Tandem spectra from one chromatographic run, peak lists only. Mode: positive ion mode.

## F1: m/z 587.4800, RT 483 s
147.1165 : 12.9; 257.2330 : 3.5; 273.2634 : 4.6; 314.2719 : 5.3; 367.3341 : 6.9; 369.3520 : 100.0; 370.3454 : 6.9; 552.5013 : 44.8; 587.4743 : 69.3

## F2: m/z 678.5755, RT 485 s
88.1116 : 19.4; 291.2448 : 2.7; 369.3517 : 11.5; 369.3758 : 2.0; 370.3367 : 5.0; 370.3611 : 2.0; 372.2934 : 3.0; 617.1685 : 2.6; 618.1716 : 2.6; 661.5479 : 5.3; 661.5724 : 1.3; 661.6124 : 4.0; 678.5781 : 100.0

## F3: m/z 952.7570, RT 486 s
307.2028 : 2.0; 313.2730 : 1.7; 337.2718 : 1.6; 573.4851 : 1.7; 575.5022 : 40.7; 599.4970 : 2.2; 601.5146 : 27.6; 615.4961 : 2.1; 617.4547 : 1.6; 619.4749 : 2.4; 635.4648 : 5.9; 637.4757 : 4.9; 643.4677 : 2.3; 661.4802 : 7.9; 807.6424 : 1.7; 817.6459 : 1.7; 823.4973 : 1.7; 859.6761 : 4.1; 879.5453 : 1.7; 899.7089 : 50.7; 917.7159 : 34.1; 934.7562 : 2.1; 935.6089 : 2.5; 935.7195 : 1.7; 952.7519 : 100.0

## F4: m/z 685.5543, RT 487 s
147.1169 : 3.7; 161.1321 : 5.0; 215.1782 : 3.2; 221.0842 : 6.5; 222.0846 : 3.1; 281.0508 : 5.2; 317.2119 : 23.2; 341.0168 : 16.9; 342.0168 : 17.7; 355.0682 : 12.8; 356.0695 : 11.1; 360.0295 : 4.8; 369.3510 : 100.0; 429.0866 : 21.7; 430.0871 : 32.5; 604.5983 : 4.0; 668.5970 : 5.7; 685.5542 : 63.3

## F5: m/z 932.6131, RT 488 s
219.1746 : 8.8; 255.1385 : 4.2; 595.4683 : 9.7; 613.4795 : 3.2; 764.4250 : 3.2; 820.4785 : 5.6; 876.5490 : 5.3; 879.7401 : 100.0; 897.7479 : 15.6

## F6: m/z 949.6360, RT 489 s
199.0737 : 2.8; 219.1743 : 26.8; 255.1372 : 10.4; 311.1994 : 6.7; 367.2637 : 1.2; 510.3024 : 1.3; 602.3296 : 1.4; 614.3246 : 2.1; 614.4694 : 1.4; 621.4846 : 0.8; 630.4852 : 2.1; 658.3885 : 2.7; 693.4567 : 0.9; 708.3821 : 1.4; 714.4387 : 1.6; 764.4258 : 7.4; 820.4922 : 13.1; 876.5500 : 21.4; 878.7230 : 2.8; 889.6096 : 0.9; 896.7435 : 1.8; 914.7100 : 4.9; 931.7215 : 1.2; 932.6165 : 22.1; 932.7119 : 2.1; 949.6404 : 100.0

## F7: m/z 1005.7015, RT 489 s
199.0753 : 2.2; 219.1740 : 13.6; 255.1371 : 11.1; 311.2012 : 18.4; 367.2601 : 3.7; 423.3240 : 3.3; 602.3259 : 1.1; 658.3820 : 1.3; 708.3727 : 1.0; 714.4481 : 2.1; 764.4239 : 3.4; 820.4907 : 9.2; 820.5258 : 0.9; 876.5460 : 19.6; 920.7311 : 2.1; 932.6131 : 27.2; 952.7302 : 5.4; 952.7679 : 2.9; 970.7349 : 3.2; 988.6631 : 4.0; 988.7030 : 1.8; 1005.7008 : 100.0

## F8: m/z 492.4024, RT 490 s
102.1288 : 100.0; 107.0507 : 16.1; 149.0583 : 23.3; 163.1143 : 4.3; 167.0720 : 14.7; 251.0388 : 4.7; 307.1048 : 15.4; 363.1703 : 31.0; 419.2333 : 23.3; 419.3505 : 13.7; 475.2964 : 41.7; 475.4088 : 30.2; 492.4046 : 29.3

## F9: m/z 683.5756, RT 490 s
133.1006 : 3.4; 147.1163 : 5.9; 161.1340 : 6.4; 203.1773 : 4.3; 215.1768 : 5.2; 233.2224 : 3.6; 243.2072 : 7.5; 247.2442 : 4.8; 257.2231 : 6.8; 273.2599 : 3.2; 287.2670 : 5.7; 297.1954 : 3.5; 301.2138 : 5.8; 301.2836 : 3.5; 315.1955 : 11.2; 367.3287 : 5.1; 369.3511 : 43.6; 370.3509 : 16.2; 383.3673 : 89.6; 429.0780 : 3.5; 535.4165 : 4.7; 647.5502 : 4.3; 666.4541 : 12.2; 683.5745 : 100.0

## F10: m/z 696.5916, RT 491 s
135.1164 : 2.3; 147.1161 : 3.4; 179.1810 : 2.7; 219.2057 : 2.4; 257.2277 : 3.9; 275.1988 : 4.6; 293.2083 : 7.4; 311.2193 : 9.4; 367.3366 : 6.2; 367.3571 : 2.2; 369.3507 : 67.4; 370.3484 : 7.2; 371.3592 : 2.8; 397.2955 : 2.7; 398.3921 : 2.5; 530.4766 : 3.8; 577.5197 : 9.6; 581.5374 : 6.9; 643.5394 : 10.6; 661.5457 : 15.3; 678.6267 : 4.3; 696.5854 : 100.0

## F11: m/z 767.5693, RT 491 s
59.0614 : 5.4; 135.1159 : 8.6; 149.1344 : 6.7; 175.1413 : 8.3; 203.1837 : 5.6; 263.2365 : 6.4; 317.2109 : 30.0; 318.2097 : 6.8; 318.2220 : 5.6; 335.2200 : 15.5; 336.2262 : 14.4; 369.3553 : 35.6; 370.3567 : 35.5; 383.3594 : 6.1; 397.3824 : 71.1; 398.3865 : 100.0; 450.3509 : 13.3; 451.3605 : 10.0; 467.3622 : 20.3; 468.3409 : 6.8; 468.3678 : 8.5; 475.3716 : 13.7; 493.3572 : 8.6; 494.3753 : 21.8; 577.5027 : 5.6; 577.5208 : 11.2; 578.5231 : 73.4; 579.7349 : 5.7; 580.5336 : 19.8; 605.5397 : 5.8; 606.5447 : 5.8; 714.5672 : 8.4; 714.5990 : 6.3; 732.5825 : 10.6; 732.6138 : 32.1; 750.6185 : 8.6

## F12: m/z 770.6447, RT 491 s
369.3564 : 11.7; 411.3100 : 17.1; 437.3252 : 22.9; 577.5151 : 100.0; 735.6049 : 21.6; 768.1481 : 4.0

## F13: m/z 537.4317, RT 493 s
147.1197 : 3.5; 149.1376 : 4.4; 161.1278 : 6.0; 175.1492 : 5.1; 256.2625 : 3.1; 257.2259 : 4.6; 287.2742 : 4.9; 369.3521 : 100.0; 476.8159 : 3.1; 537.4385 : 14.9

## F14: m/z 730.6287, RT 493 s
369.3508 : 100.0; 383.3380 : 3.5; 541.4548 : 5.3; 595.5046 : 19.1; 663.5729 : 4.6; 712.5734 : 3.8

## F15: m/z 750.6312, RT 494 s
301.2209 : 4.8; 319.2241 : 3.0; 369.3513 : 13.5; 383.3668 : 6.3; 395.3681 : 4.8; 397.3829 : 100.0; 477.3600 : 6.6; 565.4649 : 5.2; 577.5162 : 6.4; 603.5320 : 7.3; 697.5891 : 11.9; 715.6001 : 10.9; 733.5856 : 3.8; 750.6271 : 59.4

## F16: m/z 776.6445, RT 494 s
165.0878 : 1.1; 184.0720 : 8.6; 313.2706 : 2.0; 339.2930 : 2.7; 367.2902 : 1.0; 369.3470 : 1.2; 383.3654 : 0.9; 475.3417 : 0.8; 477.3546 : 13.2; 503.3716 : 27.1; 577.5159 : 7.3; 579.5392 : 1.5; 716.5513 : 2.3; 759.6108 : 23.5; 776.6391 : 100.0

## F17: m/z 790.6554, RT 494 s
88.1129 : 8.0; 184.0725 : 40.8; 263.2424 : 4.1; 490.3693 : 4.2; 491.3733 : 100.0; 493.3873 : 93.1; 517.3882 : 41.5; 519.4099 : 7.2; 575.5007 : 13.2; 601.5161 : 64.9; 603.5334 : 3.6; 629.5507 : 3.5; 755.6114 : 9.4; 773.6221 : 36.5

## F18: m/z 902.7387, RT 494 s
184.0732 : 5.1; 277.2126 : 0.9; 449.3344 : 1.0; 463.3386 : 1.3; 487.3455 : 1.0; 489.3623 : 1.0; 549.4975 : 1.4; 551.5007 : 2.2; 571.4816 : 0.9; 573.4851 : 7.0; 575.5005 : 4.3; 576.4996 : 0.9; 577.5168 : 4.0; 585.4471 : 2.0; 587.4671 : 5.3; 589.4788 : 3.3; 611.4692 : 7.4; 613.4833 : 5.5; 629.4675 : 1.4; 727.5778 : 1.2; 743.5791 : 7.8; 753.5997 : 1.3; 767.5881 : 1.2; 767.6246 : 1.9; 769.6182 : 1.1; 809.6620 : 1.5; 815.6992 : 26.8; 849.6931 : 8.3; 867.7045 : 24.6; 885.7089 : 2.9; 885.7367 : 1.8; 899.8449 : 1.0; 899.9039 : 0.8; 902.7318 : 100.0

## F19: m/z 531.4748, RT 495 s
105.0049 : 10.2; 107.0507 : 44.8; 121.0629 : 14.6; 149.0580 : 44.1; 149.0717 : 8.1; 163.1155 : 4.2; 167.0693 : 45.1; 345.2085 : 30.9; 419.3507 : 93.9; 475.4068 : 100.0; 475.4311 : 43.5; 531.4673 : 69.0

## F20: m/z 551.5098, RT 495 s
107.0491 : 9.9; 108.0515 : 5.1; 149.0589 : 29.8; 150.0640 : 16.9; 151.0641 : 7.4; 163.1120 : 5.7; 165.1179 : 9.3; 167.0701 : 17.2; 168.0718 : 23.2; 169.0729 : 13.8; 299.3478 : 3.9; 420.3632 : 6.9; 421.3546 : 45.7; 422.3577 : 49.3; 431.1828 : 3.1; 477.3994 : 3.3; 477.4237 : 23.5; 477.4908 : 16.1; 478.4251 : 93.5; 534.4773 : 17.7; 534.5005 : 6.9; 551.5123 : 100.0

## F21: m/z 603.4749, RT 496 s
135.1238 : 4.0; 171.1208 : 3.4; 189.1678 : 3.5; 235.1380 : 11.8; 284.2700 : 14.4; 369.3519 : 100.0

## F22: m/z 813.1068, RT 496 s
184.0723 : 35.1; 252.2697 : 5.0; 264.2677 : 20.0; 282.2801 : 6.6; 368.3907 : 6.1; 369.3518 : 6.6; 369.3694 : 3.0; 453.3467 : 11.2; 479.3705 : 3.5; 493.3876 : 4.7; 614.6060 : 5.2; 614.6280 : 7.1; 616.6417 : 3.9; 632.6321 : 57.6; 671.6066 : 10.2; 786.6047 : 4.4; 794.6831 : 100.0; 795.6596 : 10.4; 808.5924 : 13.5

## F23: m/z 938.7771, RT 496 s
113.1345 : 3.1; 149.0231 : 8.9; 167.0337 : 5.2; 261.1497 : 3.9; 279.1577 : 10.6; 391.2833 : 100.0; 408.3072 : 4.0; 419.3496 : 14.6; 475.4167 : 27.5; 531.4645 : 3.8; 531.4875 : 3.3; 548.5046 : 50.3; 575.5146 : 3.3; 661.4705 : 4.1; 880.6823 : 4.9; 903.6811 : 4.8; 903.7189 : 3.8; 921.7332 : 10.1

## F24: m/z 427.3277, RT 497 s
118.9192 : 3.2; 162.9458 : 12.2; 180.9498 : 6.8; 264.2759 : 1.2; 418.3287 : 30.0; 427.3284 : 100.0

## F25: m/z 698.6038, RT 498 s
277.2159 : 3.7; 295.2262 : 10.2; 369.3509 : 100.0; 663.5695 : 17.7; 698.6035 : 77.9

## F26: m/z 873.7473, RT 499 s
184.0732 : 17.5; 578.5114 : 3.6; 600.4281 : 3.1; 786.5999 : 3.8; 815.6943 : 100.0; 856.6709 : 4.2

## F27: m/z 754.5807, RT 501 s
161.1326 : 3.8; 333.1890 : 3.1; 351.1987 : 8.2; 367.3352 : 3.6; 369.3512 : 100.0; 401.3234 : 7.5; 701.5309 : 5.1; 719.5392 : 59.5; 737.5519 : 8.7; 754.5817 : 86.4

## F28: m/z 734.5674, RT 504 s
331.1921 : 3.2; 369.3493 : 100.0; 381.3489 : 7.6; 383.3636 : 11.1; 699.5477 : 10.4; 717.5451 : 15.3; 727.5515 : 3.4; 734.5746 : 68.0

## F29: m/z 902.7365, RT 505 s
184.0730 : 1.6; 275.2036 : 1.0; 313.2753 : 1.3; 507.4023 : 1.9; 529.3824 : 1.0; 531.3987 : 1.1; 549.4893 : 1.7; 573.4832 : 6.3; 574.4876 : 1.6; 575.5035 : 8.6; 577.5175 : 2.3; 585.4636 : 1.3; 587.4681 : 5.4; 589.4716 : 1.6; 593.4588 : 1.3; 604.4699 : 1.1; 605.4532 : 1.0; 611.4625 : 7.9; 613.4896 : 2.0; 628.4681 : 1.0; 629.4778 : 2.2; 630.4739 : 1.2; 631.4781 : 1.1; 631.4999 : 0.9; 727.5757 : 2.0; 743.5928 : 1.3; 745.5992 : 1.9; 767.6127 : 1.5; 785.6336 : 1.1; 815.6980 : 10.2; 844.6988 : 1.0; 849.6907 : 10.1; 867.7034 : 20.7; 885.6855 : 1.0; 885.7196 : 3.5; 902.7377 : 100.0

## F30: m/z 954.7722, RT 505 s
307.2049 : 2.9; 339.2895 : 2.2; 477.3531 : 2.4; 575.5016 : 6.2; 577.5175 : 63.5; 601.5161 : 4.2; 603.5325 : 19.5; 619.4716 : 2.1; 637.4821 : 8.9; 639.4921 : 2.2; 645.4856 : 2.9; 663.4952 : 11.7; 769.6168 : 2.2; 809.6652 : 2.5; 811.6317 : 2.1; 861.6934 : 3.8; 901.7230 : 68.4; 919.7356 : 37.9; 937.7418 : 3.8; 954.7699 : 100.0

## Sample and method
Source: Rattus norvegicus
Method: reversed phase LC-QTOF
Material: plasma
Time: 52 weeks of diet
Treatment: caloric restriction 40%
Genotype: low capacity runner
Feeding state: Fed
Dataset: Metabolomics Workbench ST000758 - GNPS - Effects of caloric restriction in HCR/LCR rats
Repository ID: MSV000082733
